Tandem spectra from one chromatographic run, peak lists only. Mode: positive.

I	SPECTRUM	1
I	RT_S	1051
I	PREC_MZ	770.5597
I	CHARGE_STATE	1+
      Mass       Int.
  184.0280        100
  185.0285         21
  646.5687         11
  645.5106          7
  186.0050          5

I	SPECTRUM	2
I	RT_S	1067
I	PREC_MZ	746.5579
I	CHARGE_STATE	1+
      Mass       Int.
  184.0558        100
  184.9885         17
  621.4991         10
  622.4984          5

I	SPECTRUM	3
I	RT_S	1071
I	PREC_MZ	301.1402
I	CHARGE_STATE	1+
      Mass       Int.
  301.1440        100
  283.1954         22
  245.1669         10
  282.2942          9
  240.2409          6
  259.2389          6
  260.1613          4
  183.1632          4
  241.0285          2
  214.2675          2
  171.1877          2
  161.0200          2
  159.1833          2
  185.0991          2
  169.1392          1
  140.9335          1
  242.9870          1
  199.0895          1
  253.2493          1
  234.0269          1
  237.1447          1
  198.2450          1

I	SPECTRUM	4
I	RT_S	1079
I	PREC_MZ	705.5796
      Mass       Int.
  184.0318        100
  185.0541         19
  686.5621         14

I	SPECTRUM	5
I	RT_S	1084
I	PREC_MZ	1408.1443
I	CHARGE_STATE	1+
      Mass       Int.
  704.5742        100
  703.7452         92
  887.7087         72
  886.7922         50
  705.4869         21
  888.6528         16
  718.6664          4

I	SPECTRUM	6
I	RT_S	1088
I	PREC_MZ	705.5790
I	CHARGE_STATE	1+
      Mass       Int.
  184.1077        100
  185.0358         19
  686.6084         15

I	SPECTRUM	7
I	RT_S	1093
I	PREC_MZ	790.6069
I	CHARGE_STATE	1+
      Mass       Int.
  184.0304        100
  610.5873         31
  732.5981         30
  649.5282         24
  262.2111         12
  628.5837         11
  731.5078         10
  754.5374          8
  526.3668          6
  524.2336          5
  612.6085          5
  504.2622          4

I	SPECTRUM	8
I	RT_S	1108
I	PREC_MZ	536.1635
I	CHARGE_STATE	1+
      Mass       Int.
  281.0511        100
  415.0368         43
  299.0618         41
  149.0448         33
  147.0657         21
  341.0177         16
  326.9659         14
  221.0844         13
  344.9765         10
  223.0637          9
  359.0286          6

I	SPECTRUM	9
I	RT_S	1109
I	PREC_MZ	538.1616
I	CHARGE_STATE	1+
      Mass       Int.
  283.0481        100
  281.0510         95
  417.0345         76
  149.0447         62
  301.0591         44
  282.0511         43
  147.0656         38
  299.0618         38
  328.9632         21
  343.0160         20
  151.0416         17
  221.0841         16
  300.0618         15
  346.9750         13
  223.0653         12
  416.0361         12
  415.0388         11
  361.0243         10
  149.0622          8
  225.0600          8
  341.0167          7
  344.9771          7

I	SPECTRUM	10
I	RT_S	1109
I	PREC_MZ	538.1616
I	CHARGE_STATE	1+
      Mass       Int.
  521.1398        100
  505.1090         44
  520.1594         29
  283.0577         12
  281.0674         12
  504.1666         11
  282.0470          8

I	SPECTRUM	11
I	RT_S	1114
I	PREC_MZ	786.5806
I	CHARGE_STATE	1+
      Mass       Int.
  184.0732        100
  186.0775         45
  185.0767         42
  187.0811          9
  645.4848          5
  124.9997          4

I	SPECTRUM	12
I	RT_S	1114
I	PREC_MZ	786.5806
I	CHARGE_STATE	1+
      Mass       Int.
  184.0273        100
  743.4436         53
  185.0029         52
  186.0098         48
  645.4182         41
  187.0678         13
  663.5623          4

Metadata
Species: Homo sapiens
Preparation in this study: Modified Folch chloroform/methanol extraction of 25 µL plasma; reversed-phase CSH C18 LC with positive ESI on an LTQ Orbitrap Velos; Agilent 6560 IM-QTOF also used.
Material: plasma
Extract: modified Folch chloroform/methanol
Method: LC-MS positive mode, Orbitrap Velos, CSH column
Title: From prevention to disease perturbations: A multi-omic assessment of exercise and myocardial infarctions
